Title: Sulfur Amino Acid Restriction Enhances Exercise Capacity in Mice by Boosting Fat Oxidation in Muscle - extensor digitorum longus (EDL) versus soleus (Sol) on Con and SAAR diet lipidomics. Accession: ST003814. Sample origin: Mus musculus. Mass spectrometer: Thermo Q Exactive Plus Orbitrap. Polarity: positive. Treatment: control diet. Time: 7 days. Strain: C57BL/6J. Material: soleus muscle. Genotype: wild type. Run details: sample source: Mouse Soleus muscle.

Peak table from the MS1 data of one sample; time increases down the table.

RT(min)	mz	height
11.37	482.493	8.5e5
11.37	510.524	8.5e5
11.37	461.446	8.4e5
11.37	405.383	6.0e5
11.37	798.564	3.5e5
11.39	594.582	1.4e6
11.39	580.566	6.7e5
11.39	884.543	6.5e5
11.39	658.459	6.3e5
11.39	822.528	6.2e5
11.41	524.503	2.0e6
11.41	507.477	1.9e6
11.41	298.310	1.6e6
11.41	836.542	6.3e5
11.44	608.597	6.0e5
11.44	372.325	4.1e5
11.44	453.466	3.7e5
11.46	492.404	1.6e6
11.46	850.594	1.1e6
11.46	802.595	4.2e5
11.48	798.587	3.2e6
11.48	408.325	2.0e6
11.48	450.357	7.0e5
11.48	429.239	6.4e5
11.48	640.613	4.4e5
11.48	400.341	4.1e5
11.48	449.337	3.8e5
11.48	261.148	3.6e5
11.51	508.457	1.2e6
11.51	495.430	5.6e5
11.51	379.281	3.4e5
11.53	444.368	6.4e5
11.53	357.299	6.0e5
11.55	783.574	8.2e5
11.55	950.634	5.1e5
11.58	393.296	1.4e6
11.58	470.420	1.1e6
11.58	259.190	6.3e5
11.58	416.373	5.1e5
11.58	458.420	3.8e5
11.60	378.229	1.0e6
11.60	780.517	4.4e5
11.65	374.326	4.9e5
11.67	582.545	6.6e5
11.67	320.175	5.9e5
11.67	360.168	4.9e5
11.70	788.723	3.3e6
11.70	312.325	2.9e6
11.70	808.548	1.1e6
11.70	464.430	9.2e5
11.70	367.356	8.7e5
11.72	616.613	7.9e5
11.72	519.513	6.5e5
11.72	658.292	3.9e5
11.72	814.559	3.6e5
11.74	818.590	2.0e6
11.74	368.185	5.1e5
11.77	575.305	1.0e6
11.77	386.341	4.9e5
11.77	662.409	4.6e5
11.77	802.595	4.1e5
11.79	542.477	7.3e5
11.79	381.314	5.3e5
11.79	352.357	4.0e5
11.81	385.346	6.3e5
11.84	874.566	1.0e6
11.84	453.429	4.2e5
11.86	838.558	1.6e6
11.86	494.565	8.4e5
11.86	489.383	3.7e5
11.86	463.368	3.4e5
11.88	437.446	1.7e6
11.88	374.341	1.5e6
11.88	875.212	1.4e6
11.88	383.399	1.4e6
11.88	750.599	1.1e6
11.88	303.304	1.0e6
11.88	552.535	7.4e5
11.88	379.320	7.1e5
11.88	477.383	7.0e5
11.88	282.279	6.1e5
11.88	268.263	5.0e5
11.88	419.387	4.6e5
11.88	254.247	4.6e5
11.88	790.558	4.6e5
11.88	672.402	4.4e5
11.88	535.508	4.2e5
11.88	296.294	4.0e5
11.88	776.585	3.8e5
11.88	794.596	3.4e5
11.91	628.613	5.3e5
11.93	614.597	1.6e6
11.93	473.317	7.3e5
11.93	338.538	6.9e5
11.93	420.404	4.7e5
11.93	560.422	3.9e5
11.93	385.330	3.4e5
11.95	576.417	5.3e5
11.98	489.312	1.1e6
11.98	381.372	9.1e5
12.00	479.243	1.5e6
12.00	254.018	3.8e5
12.02	964.614	3.4e6
12.02	376.297	1.6e6
12.02	418.258	1.3e6
12.02	444.368	1.1e6
12.02	950.635	1.1e6
12.02	445.328	6.0e5
12.02	259.169	5.8e5
12.02	698.285	5.4e5
12.02	484.377	5.4e5
12.02	252.021	5.3e5
12.02	740.521	5.2e5
12.02	332.157	5.0e5
12.02	658.292	4.7e5
12.02	404.315	4.4e5
12.02	403.356	4.2e5
12.02	845.673	4.0e5
12.02	564.365	3.9e5
12.02	477.319	3.9e5
12.02	388.320	3.9e5
12.02	360.541	3.8e5
12.02	347.330	3.8e5
12.02	425.360	3.7e5
12.02	816.575	3.6e5
12.02	677.357	3.4e5
12.05	553.262	3.4e6
12.05	704.635	3.2e6
12.05	421.328	2.9e6
12.05	358.201	2.5e6
12.05	969.569	2.4e6
12.05	423.213	1.9e6
12.05	449.323	1.8e6
12.05	393.297	1.6e6
12.05	359.330	1.3e6
12.05	363.286	1.2e6
12.05	844.546	1.2e6
12.05	531.281	1.1e6
12.05	840.572	1.1e6
12.05	739.574	1.0e6
12.05	955.590	9.8e5
12.05	796.546	9.8e5
12.05	439.356	9.7e5
12.05	774.564	9.4e5
12.05	517.459	9.3e5
12.05	451.339	8.6e5
12.05	355.299	8.6e5
12.05	568.530	8.5e5
12.05	343.299	7.9e5
12.05	345.314	7.7e5
12.05	726.507	6.3e5
12.05	820.547	6.3e5
12.05	587.500	6.1e5
12.05	481.365	6.1e5
12.05	826.595	6.1e5
12.05	506.360	5.9e5
12.05	822.186	5.9e5
12.05	573.485	5.8e5
12.05	802.597	5.8e5
12.05	465.318	5.7e5
12.05	467.349	5.7e5
12.05	717.553	5.5e5
12.05	437.339	5.4e5
12.05	405.372	5.4e5
12.05	471.214	5.3e5
12.05	379.296	5.2e5
12.05	397.307	5.2e5
12.05	557.489	5.1e5
12.05	477.333	5.0e5
12.05	460.363	5.0e5
12.05	762.505	5.0e5
12.05	321.239	4.9e5
12.05	389.339	4.7e5
12.05	405.333	4.5e5
12.05	477.355	4.4e5
12.05	467.385	4.2e5
12.05	428.313	4.2e5
12.05	507.365	4.1e5
12.05	860.540	4.1e5
12.05	415.356	4.0e5
12.05	645.542	3.9e5
12.05	842.530	3.9e5
12.05	293.208	3.8e5
12.05	358.308	3.7e5
12.05	739.594	3.7e5
12.05	689.496	3.7e5
12.05	441.224	3.6e5
12.05	517.386	3.6e5
12.05	304.261	3.5e5
12.07	822.563	3.2e6
12.07	870.562	2.5e6
12.07	724.488	2.0e6
12.07	463.354	1.9e6
12.07	842.590	1.9e6
12.07	702.507	1.9e6
12.07	864.573	1.7e6
12.07	465.370	1.5e6
12.07	483.271	1.4e6
12.07	707.605	1.3e6
12.07	377.302	9.9e5
